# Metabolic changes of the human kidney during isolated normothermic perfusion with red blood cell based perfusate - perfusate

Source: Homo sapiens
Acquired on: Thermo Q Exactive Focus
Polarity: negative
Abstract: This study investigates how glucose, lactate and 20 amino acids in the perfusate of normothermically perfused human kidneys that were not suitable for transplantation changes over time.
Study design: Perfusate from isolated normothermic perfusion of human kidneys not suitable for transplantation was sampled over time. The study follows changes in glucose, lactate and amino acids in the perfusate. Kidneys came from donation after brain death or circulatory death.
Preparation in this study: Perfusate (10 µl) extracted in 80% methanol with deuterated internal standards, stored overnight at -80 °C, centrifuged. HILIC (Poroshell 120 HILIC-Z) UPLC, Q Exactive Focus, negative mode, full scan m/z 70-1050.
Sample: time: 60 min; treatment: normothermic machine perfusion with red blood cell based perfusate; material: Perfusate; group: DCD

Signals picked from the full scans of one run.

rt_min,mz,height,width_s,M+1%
12.64,614.089,1.2e5,13,-
12.64,287.977,8.1e4,16,-
12.64,396.971,7.5e4,14,-
12.64,451.983,5.6e4,3,-
12.64,413.003,4.5e4,3,-
12.64,118.969,4.4e4,5,-
12.65,342.895,8.9e4,13,-
12.65,347.019,8.8e4,13,-
12.65,384.930,8.1e4,4,-
12.65,90.028,7.5e4,5,-
12.65,380.876,5.6e4,4,-
12.65,227.101,4.9e4,4,-
12.65,117.055,4.1e4,4,-
12.65,163.087,1.3e5,71,-
12.65,116.972,1.3e5,19,-
12.65,147.066,1.1e5,24,-
12.66,183.013,1.7e5,20,-
12.66,134.973,7.7e4,10,-
12.66,205.974,7.5e4,21,-
12.66,311.086,4.9e4,2,-
12.66,241.217,4.2e4,4,-
12.66,113.024,4.0e4,4,-
12.66,85.029,3.1e4,2,-
12.66,119.000,5.4e4,20,-
12.66,399.896,4.9e4,4,-
12.66,272.063,4.8e4,3,-
12.67,162.978,8.1e4,4,-
12.67,396.910,7.0e4,13,-
12.67,280.968,6.9e4,10,-
12.67,76.979,6.8e4,3,-
12.67,629.936,4.4e4,3,-
12.67,210.007,4.4e4,4,-
12.67,294.906,4.0e4,2,-
12.67,125.036,3.4e4,4,-
12.68,140.981,1.4e5,2,-
12.68,159.077,1.1e5,33,-
12.68,177.040,5.2e4,3,-
12.68,141.053,1.8e5,3,-
12.68,310.934,1.4e5,22,-
12.68,430.098,1.2e5,11,-
